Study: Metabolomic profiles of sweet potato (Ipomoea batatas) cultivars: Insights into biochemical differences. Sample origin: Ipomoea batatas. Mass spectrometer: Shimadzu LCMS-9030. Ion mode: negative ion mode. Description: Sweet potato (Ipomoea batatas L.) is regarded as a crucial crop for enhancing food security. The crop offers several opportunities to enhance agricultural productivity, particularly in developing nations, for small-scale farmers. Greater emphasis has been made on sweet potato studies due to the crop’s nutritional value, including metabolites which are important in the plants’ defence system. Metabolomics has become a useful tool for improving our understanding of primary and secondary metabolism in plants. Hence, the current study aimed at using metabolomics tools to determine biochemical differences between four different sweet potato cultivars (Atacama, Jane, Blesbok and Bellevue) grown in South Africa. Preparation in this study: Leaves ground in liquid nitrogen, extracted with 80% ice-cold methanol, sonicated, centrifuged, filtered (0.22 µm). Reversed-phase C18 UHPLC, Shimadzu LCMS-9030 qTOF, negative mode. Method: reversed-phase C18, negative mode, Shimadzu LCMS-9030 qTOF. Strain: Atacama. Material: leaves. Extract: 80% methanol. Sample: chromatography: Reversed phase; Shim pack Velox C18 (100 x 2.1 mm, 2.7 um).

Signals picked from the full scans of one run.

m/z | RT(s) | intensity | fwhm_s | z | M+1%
481.6924 | 427 | 4.3e3 | 10 | - | -
481.5679 | 427 | 3.6e3 | 2 | - | -
482.4622 | 427 | 2.0e3 | 7 | - | -
483.7021 | 427 | 1.8e3 | 12 | - | -
244.9878 | 427 | 1.4e3 | 3 | - | -
482.9817 | 427 | 1.4e3 | 10 | - | -
479.5919 | 427 | 1.0e3 | 2 | 3 | 69
481.6110 | 427 | 4.2e3 | 5 | - | -
483.0930 | 427 | 1.9e3 | 11 | - | -
555.1566 | 427 | 1.9e3 | 2 | - | -
481.0648 | 427 | 1.6e3 | 2 | - | -
929.5122 | 428 | 2.4e3 | 10 | 1 | 42
482.3358 | 428 | 2.1e3 | 3 | - | -
483.7842 | 428 | 2.0e3 | 12 | - | -
445.8058 | 428 | 1.8e3 | 1 | - | -
483.0621 | 428 | 1.7e3 | 12 | - | -
479.2976 | 428 | 1.7e3 | 5 | - | -
481.0471 | 428 | 1.5e3 | 5 | - | -
484.3345 | 428 | 1.1e3 | 8 | - | -
483.8126 | 428 | 2.8e3 | 8 | - | -
537.3291 | 428 | 2.0e3 | 6 | 1 | 36
483.6027 | 428 | 1.6e3 | 5 | - | -
483.0325 | 428 | 1.5e3 | 10 | - | -
889.4859 | 428 | 2.9e3 | 12 | 1 | 55
484.8308 | 428 | 2.5e3 | 2 | - | -
483.8362 | 428 | 2.4e3 | 3 | 3 | 130
479.2343 | 428 | 2.2e3 | 2 | - | -
453.2828 | 428 | 1.7e3 | 10 | - | -
445.8638 | 428 | 1.9e3 | 2 | - | -
485.2021 | 428 | 1.2e3 | 9 | - | -
552.2056 | 428 | 1.0e3 | 8 | - | -
649.1716 | 428 | 1.0e3 | 8 | - | -
482.5939 | 428 | 2.9e3 | 11 | - | -
484.6365 | 428 | 2.3e3 | 6 | - | -
483.6529 | 428 | 2.2e3 | 10 | - | -
991.5495 | 428 | 1.7e3 | 7 | 1 | 42
485.2299 | 428 | 1.2e3 | 8 | - | -
484.4146 | 428 | 1.1e3 | 4 | - | -
485.6957 | 428 | 1.1e3 | 6 | - | -
485.7777 | 428 | 1.1e3 | 7 | - | -
445.7722 | 428 | 9.9e2 | 2 | - | -
484.1455 | 429 | 2.1e3 | 7 | - | -
484.7215 | 429 | 2.1e3 | 9 | - | -
479.1143 | 429 | 9.9e2 | 3 | - | -
484.7455 | 429 | 2.5e3 | 5 | 1 | 45
481.6582 | 429 | 2.1e3 | 5 | - | -
484.6641 | 429 | 1.8e3 | 10 | - | -
483.9324 | 429 | 1.6e3 | 7 | - | -
479.0735 | 429 | 1.5e3 | 5 | - | -
484.1164 | 429 | 1.3e3 | 8 | - | -
485.7236 | 429 | 1.2e3 | 7 | - | -
480.8099 | 429 | 1.1e3 | 2 | - | -
483.9138 | 429 | 1.0e3 | 5 | - | -
255.1763 | 429 | 4.3e3 | 2 | - | -
408.2248 | 429 | 3.3e3 | 15 | - | -
483.6791 | 429 | 2.9e3 | 8 | - | -
969.5601 | 429 | 2.2e3 | 7 | 1 | 33
485.3534 | 429 | 1.1e3 | 5 | - | -
480.8671 | 429 | 1.0e3 | 3 | - | -
484.7718 | 429 | 2.3e3 | 8 | - | -
484.6934 | 429 | 2.1e3 | 8 | - | -
484.0421 | 429 | 2.0e3 | 4 | - | -
255.2333 | 429 | 1.9e3 | 6 | 1 | 28
484.8718 | 429 | 1.8e3 | 7 | - | -
485.1788 | 429 | 1.3e3 | 7 | - | -
483.8823 | 429 | 1.2e3 | 11 | - | -
485.8062 | 429 | 9.7e2 | 8 | 3 | 61
483.7587 | 430 | 3.5e3 | 9 | 3 | 49
480.9294 | 430 | 1.4e3 | 2 | - | -
484.9338 | 430 | 1.3e3 | 6 | - | -
608.1252 | 430 | 1.2e3 | 9 | - | -
483.7300 | 430 | 3.3e3 | 8 | - | -
484.6120 | 430 | 1.7e3 | 7 | 2 | 77
484.1896 | 430 | 1.6e3 | 4 | - | -
603.1711 | 430 | 1.3e3 | 5 | - | -
577.1825 | 430 | 1.0e3 | 6 | - | -
555.1695 | 430 | 1.0e3 | 2 | - | -
484.8207 | 430 | 2.2e3 | 4 | - | -
484.2174 | 430 | 2.2e3 | 10 | - | -
484.5843 | 430 | 1.8e3 | 6 | - | -
484.0680 | 430 | 1.2e3 | 5 | - | -
567.1993 | 430 | 1.0e3 | 5 | - | -
480.0979 | 430 | 1.0e3 | 1 | - | -
563.3446 | 430 | 2.3e3 | 11 | - | -
644.1018 | 430 | 1.4e3 | 11 | - | -
604.1704 | 430 | 1.2e3 | 6 | - | -
485.0496 | 430 | 1.1e3 | 6 | - | -
919.5230 | 430 | 1.1e3 | 7 | - | -
484.8456 | 431 | 1.8e3 | 6 | - | -
485.0204 | 431 | 1.5e3 | 1 | - | -
480.7834 | 431 | 1.4e3 | 2 | - | -
599.1934 | 431 | 1.2e3 | 4 | - | -
483.5451 | 431 | 9.7e2 | 2 | - | -
602.1658 | 431 | 3.4e3 | 8 | - | -
600.3108 | 431 | 1.0e3 | 12 | - | -
481.2051 | 431 | 3.4e3 | 2 | - | -
484.1523 | 431 | 1.7e3 | 3 | - | -
540.3320 | 431 | 1.6e3 | 7 | - | -
483.9851 | 431 | 1.2e3 | 5 | - | -
484.1714 | 431 | 1.2e3 | 5 | - | -
582.8247 | 431 | 1.1e3 | 7 | - | -
484.9042 | 431 | 1.5e3 | 8 | 1 | 35
939.4986 | 431 | 1.3e3 | 8 | - | -
582.9118 | 431 | 1.2e3 | 3 | - | -
582.9717 | 431 | 1.1e3 | 5 | - | -
484.7980 | 432 | 2.3e3 | 6 | - | -
601.2163 | 432 | 1.7e3 | 11 | - | -
585.3046 | 432 | 1.4e3 | 7 | - | -
483.6263 | 432 | 1.8e3 | 7 | - | -
578.1944 | 432 | 1.6e3 | 8 | - | -
581.8049 | 432 | 1.4e3 | 3 | - | -
582.0727 | 432 | 1.3e3 | 3 | - | -
479.2384 | 432 | 1.2e3 | 3 | - | -
583.0913 | 432 | 1.2e3 | 5 | - | -
651.1768 | 432 | 9.8e2 | 4 | - | -
623.1899 | 432 | 1.3e3 | 9 | - | -
583.1302 | 432 | 1.3e3 | 3 | - | -
482.4135 | 432 | 1.3e3 | 1 | - | -
582.8587 | 432 | 1.1e3 | 5 | - | -
484.2134 | 432 | 1.4e3 | 3 | - | -
481.6715 | 432 | 1.1e3 | 2 | 3 | 94
480.3066 | 433 | 1.9e3 | 3 | - | -
581.0801 | 433 | 1.4e3 | 2 | - | -
485.1484 | 433 | 1.2e3 | 6 | - | -
583.0312 | 433 | 1.1e3 | 2 | - | -
506.3261 | 433 | 2.9e3 | 6 | 1 | 35
410.2402 | 433 | 2.0e3 | 6 | 1 | 28
650.2874 | 433 | 2.0e3 | 7 | - | -
483.8372 | 433 | 2.0e3 | 4 | - | -
481.7368 | 433 | 1.2e3 | 3 | - | -
599.3117 | 433 | 3.5e3 | 6 | - | -
481.1958 | 433 | 2.8e3 | 1 | - | -
621.1762 | 433 | 1.3e3 | 12 | - | -
539.2165 | 433 | 1.3e3 | 12 | - | -
619.2483 | 433 | 1.7e3 | 4 | - | -
311.2019 | 433 | 1.3e3 | 7 | - | -
541.2276 | 433 | 1.1e3 | 6 | - | -
484.9388 | 433 | 1.1e3 | 9 | - | -
624.1979 | 433 | 9.9e2 | 4 | - | -
379.1903 | 434 | 1.3e3 | 3 | - | -
603.2314 | 434 | 1.2e3 | 6 | 1 | 37
483.4420 | 434 | 1.1e3 | 6 | - | -
552.2650 | 434 | 3.2e3 | 7 | - | -
583.0547 | 434 | 1.8e3 | 4 | - | -
615.2935 | 434 | 1.7e3 | 3 | - | -
481.4177 | 434 | 1.3e3 | 2 | - | -
665.2928 | 434 | 1.2e3 | 4 | - | -
635.1929 | 434 | 1.1e3 | 10 | - | -
681.2284 | 434 | 1.0e3 | 7 | - | -
483.9608 | 434 | 2.4e3 | 2 | - | -
481.1631 | 434 | 1.9e3 | 2 | - | -
483.7537 | 434 | 1.2e3 | 2 | - | -
649.2890 | 435 | 3.9e3 | 7 | - | -
647.2312 | 435 | 3.4e3 | 11 | - | -
483.6880 | 435 | 2.2e3 | 2 | - | -
483.8989 | 435 | 1.5e3 | 1 | - | -
337.2058 | 435 | 1.3e3 | 9 | - | -
683.2600 | 435 | 1.2e3 | 7 | - | -
379.2855 | 435 | 1.1e3 | 8 | - | -
929.5187 | 435 | 4.1e3 | 4 | - | -
662.2807 | 435 | 2.9e3 | 26 | - | -
582.1482 | 435 | 2.3e3 | 6 | - | -
445.3728 | 435 | 1.3e3 | 3 | - | -
903.4818 | 435 | 9.9e2 | 3 | - | -
447.1498 | 435 | 2.4e3 | 2 | - | -
446.3130 | 435 | 9.9e2 | 2 | - | -
445.5352 | 436 | 2.4e3 | 2 | - | -
955.5226 | 436 | 1.5e3 | 10 | - | -
894.5036 | 436 | 1.4e3 | 2 | - | -
483.7586 | 436 | 1.3e3 | 3 | - | -
855.4812 | 436 | 1.2e3 | 7 | - | -
550.3136 | 436 | 1.2e3 | 8 | - | -
484.3441 | 436 | 1.1e3 | 7 | - | -
483.2187 | 436 | 1.1e3 | 2 | - | -
858.4998 | 436 | 9.7e2 | 1 | - | -
881.4976 | 436 | 3.8e3 | 6 | 1 | 55
610.0920 | 436 | 3.9e3 | 14 | 1 | 32
930.5223 | 436 | 2.0e3 | 5 | - | -
601.1872 | 436 | 1.6e3 | 3 | - | -
450.5182 | 436 | 1.3e3 | 8 | - | -
446.6004 | 436 | 1.1e3 | 1 | - | -
985.4824 | 437 | 2.1e3 | 14 | 1 | 62
648.2332 | 437 | 1.6e3 | 9 | 1 | 39
547.0573 | 437 | 1.4e3 | 3 | - | -
963.3827 | 437 | 1.1e3 | 17 | - | -
995.5660 | 437 | 3.3e3 | 7 | 1 | 52
581.1228 | 437 | 2.0e3 | 4 | - | -
609.0982 | 437 | 1.3e3 | 14 | - | -
446.9699 | 437 | 1.1e3 | 2 | - | -
449.0893 | 437 | 3.3e3 | 14 | - | -
566.1971 | 437 | 2.0e3 | 5 | - | -
990.4356 | 437 | 1.7e3 | 13 | - | -
894.4993 | 437 | 1.6e3 | 7 | - | -
581.3773 | 437 | 1.2e3 | 5 | - | -
547.1046 | 437 | 1.2e3 | 2 | - | -
446.9393 | 437 | 1.1e3 | 3 | - | -
446.0964 | 437 | 1.1e3 | 2 | - | -
577.2097 | 437 | 1.0e3 | 8 | - | -
578.2171 | 437 | 2.4e3 | 9 | - | -
445.1383 | 437 | 2.3e3 | 2 | - | -
445.3929 | 437 | 1.6e3 | 2 | - | -
445.6647 | 437 | 1.6e3 | 5 | - | -
481.3279 | 437 | 1.4e3 | 3 | - | -
443.7973 | 437 | 1.2e3 | 2 | - | -
450.0691 | 438 | 2.6e3 | 8 | - | -
446.9173 | 438 | 1.5e3 | 2 | - | -
448.8233 | 438 | 4.3e3 | 12 | 1 | 42
450.0355 | 438 | 2.3e3 | 10 | - | -
450.6169 | 438 | 1.6e3 | 12 | - | -
445.4620 | 438 | 1.6e3 | 2 | - | -
446.2025 | 438 | 1.6e3 | 6 | - | -
450.6436 | 438 | 1.3e3 | 15 | - | -
548.0948 | 438 | 1.1e3 | 2 | - | -
546.1803 | 438 | 3.9e3 | 11 | - | -
449.1939 | 438 | 3.0e3 | 12 | - | -
445.3547 | 438 | 2.1e3 | 3 | 2 | 77
445.5867 | 438 | 2.0e3 | 3 | - | -
483.1855 | 438 | 2.0e3 | 1 | - | -
379.1461 | 438 | 1.8e3 | 6 | - | -
450.1709 | 438 | 1.5e3 | 14 | 2 | 73
446.7810 | 438 | 1.3e3 | 2 | - | -
451.0820 | 438 | 1.2e3 | 13 | - | -
449.0551 | 438 | 3.4e3 | 10 | - | -
893.4903 | 438 | 3.4e3 | 17 | - | -
449.7154 | 438 | 3.3e3 | 11 | 2 | 28
449.7472 | 438 | 2.9e3 | 7 | - | -
449.1660 | 438 | 2.8e3 | 14 | - | -
567.2100 | 438 | 2.4e3 | 21 | - | -
808.4006 | 438 | 2.3e3 | 7 | 1 | 61
445.4728 | 438 | 1.7e3 | 3 | - | -
450.5903 | 438 | 1.5e3 | 13 | - | -
450.5647 | 438 | 1.4e3 | 12 | - | -
449.9045 | 438 | 1.1e3 | 9 | - | -
638.3662 | 439 | 3.4e3 | 7 | 1 | 62
546.2332 | 439 | 2.8e3 | 18 | - | -
446.1287 | 439 | 2.1e3 | 2 | - | -
445.1886 | 439 | 2.0e3 | 4 | 3 | 71
216.8540 | 439 | 1.2e3 | 6 | - | -
450.7260 | 439 | 1.2e3 | 4 | 2 | 64
449.4571 | 439 | 1.1e3 | 4 | - | -
583.1156 | 439 | 1.0e3 | 2 | - | -
550.1828 | 439 | 3.8e3 | 13 | - | -
449.5991 | 439 | 3.6e3 | 12 | - | -
448.8872 | 439 | 3.1e3 | 13 | 3 | 91
449.6906 | 439 | 2.8e3 | 13 | - | -
979.4394 | 439 | 2.7e3 | 8 | 1 | 50
464.1515 | 439 | 2.2e3 | 7 | 1 | 35
449.5439 | 439 | 1.7e3 | 11 | - | -
446.5016 | 439 | 1.4e3 | 3 | - | -
451.0215 | 439 | 1.2e3 | 13 | - | -
450.9850 | 439 | 1.2e3 | 13 | - | -
551.2171 | 439 | 1.1e3 | 11 | - | -
531.1777 | 439 | 3.7e3 | 9 | - | -
589.1830 | 439 | 2.9e3 | 12 | - | -
540.3323 | 439 | 1.7e3 | 8 | - | -
445.1292 | 439 | 1.4e3 | 2 | - | -
451.0538 | 439 | 1.4e3 | 13 | - | -
444.6025 | 439 | 1.3e3 | 2 | - | -
421.5896 | 439 | 1.2e3 | 2 | - | -
548.2510 | 439 | 1.1e3 | 7 | - | -
451.4516 | 439 | 1.1e3 | 13 | - | -
449.6614 | 439 | 3.5e3 | 13 | - | -
449.5171 | 439 | 2.1e3 | 13 | - | -
483.3352 | 439 | 1.5e3 | 5 | - | -
445.3256 | 439 | 1.4e3 | 2 | - | -
443.6420 | 439 | 1.3e3 | 2 | - | -
444.7514 | 439 | 1.3e3 | 2 | - | -
398.1153 | 440 | 2.4e3 | 8 | - | -
967.5746 | 440 | 2.4e3 | 4 | - | -
504.1595 | 440 | 2.4e3 | 13 | - | -
277.2176 | 440 | 2.3e3 | 6 | 1 | 32
445.4962 | 440 | 2.0e3 | 4 | - | -
517.2460 | 440 | 1.7e3 | 20 | - | -
449.9774 | 440 | 1.4e3 | 10 | - | -
446.8099 | 440 | 1.1e3 | 3 | - | -
444.1042 | 440 | 1.1e3 | 4 | - | -
375.1492 | 440 | 1.1e3 | 6 | - | -
449.6309 | 440 | 3.4e3 | 12 | - | -
449.1192 | 440 | 3.4e3 | 13 | - | -
447.1097 | 440 | 2.2e3 | 2 | - | -
445.6111 | 440 | 1.9e3 | 2 | - | -
450.1032 | 440 | 1.9e3 | 13 | 1 | 41
991.4290 | 440 | 1.8e3 | 4 | - | -
450.5390 | 440 | 1.6e3 | 11 | - | -
446.5923 | 440 | 1.3e3 | 2 | - | -
448.3656 | 440 | 4.2e3 | 5 | - | -
448.5136 | 440 | 3.4e3 | 15 | - | -
952.4220 | 440 | 2.2e3 | 8 | 1 | 72
448.9644 | 440 | 1.8e3 | 8 | - | -
450.0043 | 440 | 1.4e3 | 13 | - | -
449.8045 | 440 | 1.4e3 | 14 | - | -
444.1622 | 440 | 1.1e3 | 1 | 3 | 86
451.2564 | 440 | 2.7e3 | 9 | - | -
448.9149 | 440 | 2.4e3 | 14 | - | -
449.7413 | 440 | 2.2e3 | 8 | - | -
449.7781 | 440 | 1.9e3 | 8 | - | -
449.5915 | 441 | 3.2e3 | 2 | - | -
587.1709 | 441 | 2.6e3 | 19 | - | -
448.9918 | 441 | 2.5e3 | 13 | 2 | 48
563.1719 | 441 | 2.4e3 | 15 | - | -
450.1373 | 441 | 2.1e3 | 13 | - | -
449.8613 | 441 | 1.7e3 | 9 | 3 | 59
406.1461 | 441 | 1.5e3 | 10 | - | -
421.8716 | 441 | 1.4e3 | 3 | - | -
450.6966 | 441 | 1.1e3 | 13 | - | -
898.5219 | 441 | 3.3e3 | 11 | - | -
510.2929 | 441 | 1.5e3 | 6 | - | -
446.6861 | 441 | 1.5e3 | 4 | 3 | 91
927.5007 | 441 | 1.4e3 | 12 | - | -
896.6255 | 441 | 1.3e3 | 1 | - | -
548.1046 | 441 | 1.2e3 | 4 | - | -
445.5777 | 441 | 1.2e3 | 2 | - | -
449.1425 | 441 | 2.4e3 | 7 | - | -
450.5003 | 441 | 1.6e3 | 8 | - | -
445.9462 | 441 | 1.5e3 | 1 | - | -
446.9575 | 441 | 1.5e3 | 2 | - | -
421.6163 | 441 | 1.5e3 | 2 | - | -
920.5047 | 441 | 1.4e3 | 12 | - | -
446.8340 | 441 | 1.4e3 | 4 | - | -
532.1781 | 441 | 1.2e3 | 8 | - | -
421.7306 | 441 | 1.1e3 | 2 | - | -
505.1621 | 441 | 1.0e3 | 14 | - | -
449.5667 | 441 | 2.3e3 | 13 | - | -
448.4396 | 442 | 4.0e3 | 11 | - | -
185.0220 | 442 | 3.5e3 | 12 | - | -
445.0674 | 442 | 2.0e3 | 3 | - | -
519.1664 | 442 | 1.9e3 | 6 | - | -
450.4697 | 442 | 1.2e3 | 13 | - | -
506.3260 | 442 | 3.6e3 | 8 | - | -
551.1791 | 442 | 1.6e3 | 16 | - | -
253.2176 | 442 | 1.3e3 | 8 | - | -
653.3025 | 442 | 1.3e3 | 7 | 1 | 47
451.4846 | 442 | 1.3e3 | 13 | - | -
548.0985 | 442 | 2.1e3 | 2 | - | -
595.1845 | 442 | 1.9e3 | 18 | - | -
445.1322 | 442 | 1.7e3 | 2 | - | -
312.8369 | 442 | 1.1e3 | 8 | - | -
421.6990 | 442 | 1.8e3 | 5 | - | -
547.8536 | 442 | 1.1e3 | 1 | - | -
445.5277 | 443 | 1.1e3 | 2 | - | -
421.8323 | 443 | 2.2e3 | 3 | - | -
444.9430 | 443 | 1.6e3 | 2 | - | -
479.1947 | 443 | 1.0e3 | 6 | - | -
592.1765 | 443 | 2.2e3 | 18 | - | -
446.1396 | 443 | 1.6e3 | 3 | - | -
421.8490 | 443 | 1.1e3 | 4 | - | -
507.3303 | 443 | 1.1e3 | 8 | - | -
615.1660 | 443 | 3.2e3 | 14 | 1 | 39
572.1180 | 443 | 2.9e3 | 12 | - | -
505.2108 | 443 | 2.7e3 | 22 | 1 | 33
445.3106 | 443 | 2.0e3 | 2 | - | -
541.1396 | 443 | 1.5e3 | 13 | - | -
546.1030 | 443 | 1.0e3 | 17 | - | -
444.7522 | 443 | 1.0e3 | 2 | - | -
421.7732 | 444 | 1.5e3 | 2 | - | -
184.9818 | 444 | 1.2e3 | 3 | - | -
446.9408 | 444 | 1.1e3 | 1 | - | -
145.9254 | 444 | 1.1e3 | 10 | - | -
857.4972 | 444 | 2.1e3 | 12 | - | -
967.5853 | 444 | 1.9e3 | 7 | - | -
445.2785 | 444 | 1.7e3 | 2 | - | -
421.8154 | 444 | 1.5e3 | 2 | - | -
590.1795 | 444 | 1.5e3 | 4 | - | -
445.8501 | 444 | 1.2e3 | 4 | - | -
612.0900 | 444 | 1.8e3 | 12 | - | -
597.1810 | 444 | 1.6e3 | 10 | - | -
446.3546 | 444 | 1.1e3 | 2 | - | -
647.1038 | 444 | 1.1e3 | 13 | - | -
574.1154 | 445 | 2.0e3 | 11 | - | -
905.5045 | 445 | 1.7e3 | 14 | - | -
446.0030 | 445 | 1.4e3 | 2 | - | -
445.6142 | 445 | 1.2e3 | 3 | - | -
450.8783 | 445 | 9.6e2 | 13 | - | -
445.4954 | 445 | 1.3e3 | 2 | - | -
948.4246 | 445 | 1.2e3 | 14 | - | -
617.1666 | 445 | 1.2e3 | 22 | - | -
858.5009 | 445 | 1.1e3 | 10 | - | -
421.8053 | 445 | 1.0e3 | 1 | - | -
447.0879 | 445 | 2.3e3 | 3 | - | -
446.1015 | 445 | 1.9e3 | 1 | - | -
445.1687 | 445 | 1.5e3 | 2 | - | -
445.7806 | 445 | 1.4e3 | 4 | - | -
445.4058 | 445 | 1.3e3 | 3 | - | -
450.5103 | 445 | 1.2e3 | 4 | 3 | 53
445.4801 | 445 | 1.2e3 | 2 | - | -
884.5159 | 445 | 2.3e3 | 11 | - | -
446.8753 | 445 | 1.1e3 | 2 | - | -
446.3959 | 446 | 1.2e3 | 4 | - | -
809.4419 | 446 | 1.1e3 | 2 | - | -
449.7571 | 446 | 1.5e3 | 3 | - | -
444.9657 | 446 | 1.2e3 | 3 | - | -
964.4108 | 446 | 1.3e3 | 10 | - | -
447.6198 | 446 | 3.4e3 | 3 | - | -
447.6389 | 446 | 2.7e3 | 1 | - | -
991.4077 | 446 | 1.6e3 | 6 | 1 | 65
445.1544 | 447 | 1.5e3 | 1 | - | -
542.1350 | 447 | 1.8e3 | 11 | 1 | 42
601.1862 | 447 | 1.7e3 | 14 | - | -
445.1253 | 447 | 1.5e3 | 2 | - | -
448.4879 | 447 | 1.4e3 | 6 | - | -
